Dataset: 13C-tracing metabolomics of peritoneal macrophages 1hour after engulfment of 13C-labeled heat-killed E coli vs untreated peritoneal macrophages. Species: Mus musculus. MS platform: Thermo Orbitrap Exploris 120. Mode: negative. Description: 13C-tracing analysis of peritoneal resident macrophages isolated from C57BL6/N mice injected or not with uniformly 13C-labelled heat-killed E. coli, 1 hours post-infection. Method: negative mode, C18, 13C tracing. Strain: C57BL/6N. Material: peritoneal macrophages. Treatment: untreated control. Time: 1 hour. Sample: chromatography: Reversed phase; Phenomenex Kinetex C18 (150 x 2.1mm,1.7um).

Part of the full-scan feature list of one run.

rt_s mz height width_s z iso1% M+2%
117 397.227 1.8e6 2 1 23 -
117 299.186 1.5e6 2 1 18 -
117 80.917 1.1e6 33 - - -
118 199.134 1.3e6 8 1 16 -
118 480.310 1.3e6 4 1 28 -
119 339.200 7.7e7 2 1 19 5
119 257.176 9.5e5 4 - - -
119 439.125 9.2e5 2 1 21 -
119 877.371 8.9e5 2 1 39 -
119 337.206 1.9e6 2 1 19 24
119 762.585 8.5e5 23 - - -
119 293.176 4.2e6 2 1 19 -
119 524.299 8.6e5 2 1 27 -
120 473.283 1.7e6 2 1 34 10
120 343.213 1.6e6 2 1 24 -
120 381.232 1.4e6 2 1 16 -
120 353.216 9.0e5 3 1 20 -
120 401.302 2.8e6 2 1 25 -
121 227.165 4.1e6 2 1 16 -
121 229.181 2.3e6 3 1 16 -
121 277.145 2.0e6 2 1 18 -
122 215.165 2.0e6 2 - - -
122 366.222 1.5e6 4 - - -
122 761.581 1.7e6 26 - - -
122 143.108 3.1e6 3 1 9 -
122 239.060 1.2e7 2 1 6 10
122 223.028 4.7e6 2 1 6 11
122 293.176 2.0e6 2 1 19 -
122 240.059 1.9e6 2 - - -
123 271.192 9.3e5 4 - - -
123 366.221 1.7e6 1 - - -
124 283.192 2.0e6 2 1 17 -
124 191.071 8.8e5 2 - - -
124 285.207 4.9e6 2 1 15 -
125 243.197 4.3e6 2 1 16 -
125 239.129 2.7e6 2 1 17 -
125 341.233 1.2e6 2 1 23 16
126 157.123 4.7e6 1 - - -
127 299.223 1.6e6 2 1 23 -
127 473.218 1.6e7 2 1 28 4
127 365.164 4.6e6 16 - - -
127 134.895 3.4e6 6 - - -
127 459.203 2.9e6 2 1 25 -
127 371.244 1.1e6 3 1 20 -
127 446.171 1.6e6 16 - - -
127 241.181 1.5e6 5 1 20 -
127 157.123 2.7e7 2 1 9 -
127 211.134 1.2e7 2 1 12 -
127 487.419 5.9e6 2 1 34 6
128 255.197 1.7e7 2 1 15 -
128 463.328 1.9e6 2 1 24 -
128 585.492 1.8e6 2 1 34 -
128 816.576 8.9e5 20 - - -
129 171.139 3.3e6 1 - - -
129 257.212 1.8e6 3 1 18 -
129 351.203 1.0e7 18 1 12 -
130 428.874 2.9e6 1 1 9 85
130 426.877 1.5e6 1 - - -
130 432.868 1.0e6 1 - - -
130 488.895 1.0e6 1 - - -
130 318.905 9.0e5 1 - - -
130 269.212 3.5e6 2 1 17 -
130 78.919 1.4e6 42 - - -
130 225.150 1.2e6 3 1 17 -
131 315.254 9.4e6 2 1 18 -
131 313.079 9.9e6 2 1 3 11
131 134.895 4.2e6 3 - - -
131 411.170 1.6e6 16 - - -
131 389.273 9.0e5 18 - - -
131 257.176 4.0e7 2 1 14 1
131 587.471 7.0e6 2 1 37 7
131 145.963 2.9e6 37 - - -
131 563.381 2.4e6 2 1 39 -
131 91.022 1.8e6 1 - - -
131 314.078 1.5e6 2 - - -
131 297.047 1.2e6 2 - - -
131 171.139 6.1e6 2 - - -
132 425.185 3.7e6 19 - - -
132 325.239 1.2e6 2 - - -
132 171.139 3.4e7 2 1 11 -
132 376.297 7.4e6 22 - - -
132 477.344 2.6e6 2 1 25 8
133 501.435 8.6e6 2 1 36 5
133 116.929 8.5e6 27 - - -
133 145.963 3.1e6 8 - - -
133 306.197 1.7e6 13 1 25 17
133 365.218 3.1e7 15 1 16 6
133 305.197 2.4e7 15 1 13 7
133 403.289 2.8e6 18 - - -
133 243.197 1.6e6 2 1 25 -
133 117.929 1.4e6 6 - - -
133 617.482 8.8e5 12 1 42 -
133 375.294 3.8e7 21 - - -
133 134.895 4.2e6 1 - - -
133 405.304 1.0e6 15 1 28 -
134 533.406 1.2e7 53 - - -
134 519.391 3.5e6 14 1 34 7
134 126.965 1.1e6 67 - - -
134 389.309 2.2e8 41 1 24 3
134 271.228 7.6e6 2 1 16 -
134 202.079 3.4e6 120 - - -
134 361.278 2.6e6 28 1 24 -
134 377.290 1.2e6 19 - - -
134 383.280 1.1e6 2 1 18 -
134 116.929 1.7e7 1 - - -
134 327.254 8.3e6 2 1 19 -
134 449.295 1.7e6 13 - - -
134 818.592 1.4e6 20 - - -
134 407.266 2.3e6 29 1 22 -
134 313.239 1.3e6 3 1 20 -
135 134.895 5.4e6 2 - - -
135 534.410 4.1e6 53 - - -
135 112.986 3.2e6 7 - - -
135 269.212 3.5e6 3 1 18 -
135 473.385 1.4e6 47 - - -
135 702.597 8.7e5 34 - - -
135 116.929 2.7e7 1 - - -
136 467.287 1.1e7 31 - - -
136 112.986 3.8e6 3 - - -
136 389.296 1.5e6 18 1 14 -
136 722.513 1.0e6 16 - - -
136 117.929 4.3e6 3 - - -
136 453.271 2.1e6 26 - - -
137 788.545 4.9e6 12 1 44 -
137 700.529 1.6e6 27 1 45 -
137 743.524 1.5e6 12 - - -
137 80.917 1.3e6 16 - - -
137 760.513 9.7e5 8 - - -
137 116.929 4.1e7 2 - - -
137 341.270 2.1e6 2 1 18 -
137 761.535 1.0e6 8 1 50 16
137 749.532 9.2e5 23 - - -
137 470.261 3.0e6 23 - - -
137 468.290 2.4e6 28 - - -
137 329.288 1.2e6 30 1 22 -
137 810.529 1.0e6 11 - - -
138 185.155 4.2e6 2 1 14 -
138 116.929 4.7e7 2 - - -
138 114.934 2.7e6 5 - - -
138 297.244 8.7e6 2 1 23 -
138 117.929 5.3e6 3 - - -
138 112.986 3.1e6 3 - - -
138 515.450 2.1e6 2 1 39 -
139 199.170 6.7e6 2 1 10 -
139 165.041 5.6e6 2 1 5 8
139 529.466 2.5e6 2 1 31 -
139 748.529 1.8e6 24 - - -
140 134.895 3.2e6 2 - - -
140 819.518 1.0e6 2 1 58 -
141 117.929 5.7e6 3 - - -
141 118.927 1.6e6 8 - - -
141 366.222 2.2e6 5 - - -
142 145.963 3.0e6 2 - - -
142 311.259 1.0e6 2 1 22 -
142 341.174 4.8e6 16 - - -
142 134.895 3.3e6 3 - - -
142 205.160 2.0e6 1 1 14 -
143 117.929 5.6e6 1 - - -
143 443.242 3.4e6 32 - - -
143 173.046 1.1e6 10 - - -
143 857.519 2.2e6 2 1 45 13
143 118.927 1.4e6 1 - - -
143 543.482 1.7e6 2 1 43 -
143 159.066 1.2e6 13 - - -
144 213.186 4.3e6 2 1 13 -
144 883.534 2.2e6 2 1 57 16
144 248.080 1.4e6 80 - - -
144 117.929 6.1e6 5 - - -
144 114.934 2.9e6 9 - - -
144 199.170 1.4e7 1 1 14 -
144 145.963 3.0e6 2 - - -
144 299.259 2.9e6 2 1 22 -
144 199.170 1.5e7 2 1 13 -
144 529.466 7.1e6 2 1 35 6
144 326.188 2.3e6 76 - - -
144 343.171 2.1e6 14 - - -
144 505.375 1.6e6 2 1 33 -
145 445.239 1.4e6 26 - - -
145 116.929 5.5e7 8 - - -
145 746.513 2.1e6 22 - - -
145 118.927 1.7e6 1 - - -
145 129.056 9.7e5 16 - - -
145 297.244 2.4e6 2 1 18 -
146 366.222 1.3e6 3 - - -
146 747.517 9.7e5 21 - - -
147 145.963 2.7e6 4 - - -
147 269.212 1.1e6 2 1 24 -
147 369.301 2.9e6 2 1 28 -
147 271.228 2.8e6 2 1 17 -
148 159.066 1.1e6 3 - - -
148 225.186 9.0e5 2 - - -
148 118.927 1.7e6 4 - - -
149 593.373 1.0e6 51 - - -
149 859.534 9.0e5 2 1 50 -
149 298.156 8.8e5 75 - - -
149 145.963 3.2e6 2 - - -
149 114.934 2.9e6 5 - - -
149 112.986 3.8e6 3 - - -
149 80.917 1.3e6 8 - - -
149 78.919 1.1e6 4 - - -
150 134.895 3.4e6 7 - - -
150 112.986 3.8e6 6 - - -
150 157.051 8.5e5 26 - - -
150 239.060 1.3e6 2 - - -
151 383.317 8.9e5 2 1 24 -
151 129.056 9.7e5 10 - - -
151 213.186 3.3e6 2 1 17 -
151 543.482 1.3e6 2 1 41 -
152 134.895 3.1e6 5 - - -
152 339.290 2.6e6 2 1 22 -
152 116.929 5.3e7 2 - - -
152 117.929 6.2e6 6 - - -
152 145.963 3.0e6 3 - - -
154 116.929 4.8e7 1 - - -
154 114.934 2.6e6 1 - - -
154 145.963 2.9e6 2 - - -
155 327.233 1.9e6 2 1 21 -
156 117.929 5.8e6 2 - - -
156 312.172 2.3e6 76 - - -
156 80.917 9.7e5 1 - - -
156 241.217 3.5e6 2 1 16 -
156 114.934 2.8e6 2 - - -
156 564.344 1.4e6 3 1 29 -
157 116.929 5.1e7 4 1 0 -
157 117.929 5.8e6 2 - - -
157 571.513 1.2e6 2 1 48 -
157 78.919 1.1e6 6 - - -
158 134.895 4.3e6 2 - - -
158 112.986 4.1e6 11 - - -
158 227.202 2.0e6 2 - - -
158 159.066 1.2e6 18 - - -
158 116.929 5.2e7 1 - - -
159 114.934 2.9e6 4 - - -
159 134.895 3.7e6 2 - - -
160 227.202 2.3e7 2 1 15 1
160 557.497 9.3e6 2 1 35 7
160 701.594 1.6e6 27 - - -
160 78.919 1.1e6 6 - - -
160 116.929 5.2e7 4 - - -
160 303.233 1.6e6 1 1 18 -
161 116.929 5.1e7 2 - - -
161 117.929 6.0e6 4 - - -
161 712.492 8.4e5 2 1 38 -
161 750.545 1.3e6 48 - - -
161 773.533 8.7e5 4 - - -
162 145.963 2.9e6 3 - - -
162 114.934 2.8e6 2 - - -
163 885.550 6.4e6 4 1 50 15
163 265.148 3.6e6 78 - - -
163 114.934 2.6e6 2 - - -
164 145.963 2.8e6 1 - - -
164 253.217 4.9e6 2 1 17 -
164 583.513 1.6e6 2 1 37 -
164 311.169 1.3e7 78 - - -
164 325.184 1.1e7 78 - - -
164 339.200 6.7e6 78 1 21 -
164 117.929 5.3e6 2 - - -
164 134.895 4.9e6 7 - - -
165 297.153 4.4e6 78 - - -
165 411.348 9.5e5 2 1 28 -
165 145.963 3.0e6 1 - - -
165 114.934 2.8e6 4 - - -
165 116.929 5.1e7 5 - - -
165 118.927 1.7e6 3 - - -
165 78.919 1.1e6 1 - - -
166 279.233 3.8e6 2 1 18 -
166 78.919 1.1e6 2 - - -
167 241.217 4.1e6 2 1 16 -
167 571.513 1.4e6 2 1 47 -
169 116.929 4.7e7 1 - - -
169 158.939 3.6e6 35 - - -
169 134.895 3.5e6 3 - - -
170 114.934 2.5e6 2 - - -
170 241.217 9.4e6 2 1 16 -
170 571.513 3.0e6 2 1 42 9
171 145.963 2.9e6 3 - - -
171 78.919 1.2e6 8 - - -
172 112.986 4.4e6 9 - - -
173 159.066 1.0e6 4 - - -
173 114.934 2.6e6 2 - - -
173 129.056 8.8e5 13 - - -
176 145.963 2.8e6 6 - - -
176 114.934 2.4e6 5 - - -
177 159.066 8.6e5 2 - - -
178 158.939 3.6e6 5 - - -
178 78.919 1.1e6 1 - - -
178 116.929 4.2e7 1 - - -
179 114.934 2.5e6 3 - - -
179 159.066 9.5e5 1 - - -
179 117.929 5.4e6 2 - - -
179 112.986 4.2e6 2 - - -
179 116.929 4.2e7 1 - - -
179 159.066 8.9e5 10 1 11 -
180 117.929 5.4e6 1 - - -
180 78.919 1.1e6 4 - - -
182 145.963 2.9e6 2 - - -
182 116.929 5.6e7 1 - - -
182 585.528 3.4e7 2 1 41 7
182 509.362 1.6e7 65 1 31 36
182 236.096 4.2e6 78 - - -
182 112.986 4.0e6 2 - - -
182 536.381 3.4e6 78 - - -
182 729.626 3.0e6 2 1 52 14
182 65.059 1.8e6 2 - - -
182 417.341 1.3e6 4 - - -
182 255.233 2.7e8 2 1 17 1
182 365.265 2.6e7 65 1 18 35
182 511.473 1.1e7 2 1 33 6
182 351.221 7.5e6 2 1 18 3
182 587.339 1.4e6 23 1 37 45
182 495.318 1.1e6 2 1 26 -
182 291.210 9.0e5 2 1 27 30
182 134.895 7.8e6 22 - - -
182 117.929 6.2e6 11 - - -
183 116.929 5.4e7 1 1 0 -
183 158.939 4.2e6 3 - - -
183 114.934 3.0e6 4 - - -
184 112.986 4.1e6 2 1 3 -
184 537.384 1.1e6 80 - - -
184 145.963 2.8e6 2 - - -
184 740.524 2.6e6 4 1 50 -
184 116.929 4.9e7 4 - - -
184 365.342 1.3e6 4 1 32 -
185 281.249 1.6e7 2 1 21 2
185 611.544 2.9e6 2 1 43 -
185 78.919 1.1e6 2 - - -
185 114.934 2.3e6 1 - - -
186 158.939 3.8e6 3 - - -
187 533.406 6.0e6 33 1 35 -
187 126.965 9.5e5 11 - - -
187 78.919 1.2e6 6 - - -
187 116.929 4.4e7 3 - - -
188 112.986 4.2e6 3 - - -
188 145.963 2.7e6 5 - - -
189 116.929 4.2e7 2 - - -
192 269.249 2.1e6 3 1 18 -
193 145.963 2.6e6 1 - - -
193 78.919 1.1e6 3 - - -
194 158.939 4.6e6 11 - - -
194 112.986 4.4e6 6 - - -
194 114.934 2.5e6 15 - - -
194 116.929 4.4e7 5 - - -
194 117.929 5.2e6 7 - - -
195 145.963 3.0e6 2 - - -
195 80.917 1.3e6 39 - - -
196 112.986 4.3e6 4 - - -
196 159.066 9.6e5 18 - - -
197 269.249 4.1e6 2 1 19 -
197 78.919 1.2e6 3 - - -
199 116.929 4.1e7 1 1 0 -
199 158.939 4.1e6 2 - - -
200 116.929 4.2e7 3 - - -
200 78.919 1.2e6 4 - - -
200 80.917 1.3e6 6 - - -
201 126.965 9.5e5 36 - - -
201 117.929 5.0e6 4 - - -
202 158.939 4.2e6 3 - - -
202 704.569 9.0e5 60 - - -
203 78.919 1.3e6 12 - - -
205 116.929 4.4e7 5 - - -
205 117.929 5.4e6 4 - - -
205 112.986 4.3e6 6 - - -
205 158.939 4.1e6 2 - - -
205 701.594 1.3e6 32 - - -
205 80.917 1.2e6 3 - - -
206 145.963 2.9e6 13 - - -
206 80.917 1.2e6 6 - - -
206 112.986 4.1e6 5 - - -
207 116.929 4.4e7 5 - - -
210 158.939 4.2e6 4 - - -
211 112.986 3.5e6 2 - - -
211 158.939 4.4e6 1 - - -
212 116.929 5.3e7 5 - - -
213 572.482 1.4e6 6 - - -
214 118.927 1.9e6 33 - - -
214 117.929 7.4e6 9 - - -
215 341.174 3.2e6 29 1 13 36
215 158.939 7.8e6 4 - - -
215 78.919 1.2e6 2 - - -
216 116.929 8.6e7 3 - - -
216 135.895 1.7e6 6 - - -
216 283.264 1.5e8 3 1 19 2
216 613.560 7.3e6 3 1 42 10
216 567.536 5.6e6 2 1 42 7
216 319.241 3.0e6 2 1 19 34
217 134.895 1.4e7 7 - - -
217 379.252 6.3e6 3 1 18 4
217 136.892 4.4e6 6 - - -
217 275.054 2.2e6 9 1 6 41
217 117.929 1.2e7 3 - - -
217 118.927 3.3e6 8 1 4 -
217 445.372 1.4e6 4 1 26 -
217 757.657 1.1e6 3 1 65 24
217 523.349 8.6e5 3 1 34 -
218 78.919 1.1e6 1 - - -
218 158.939 1.0e7 4 1 2 -
218 145.963 2.7e6 4 - - -
218 80.917 1.3e6 14 - - -
219 116.929 1.0e8 3 - - -
219 114.934 5.3e6 10 - - -
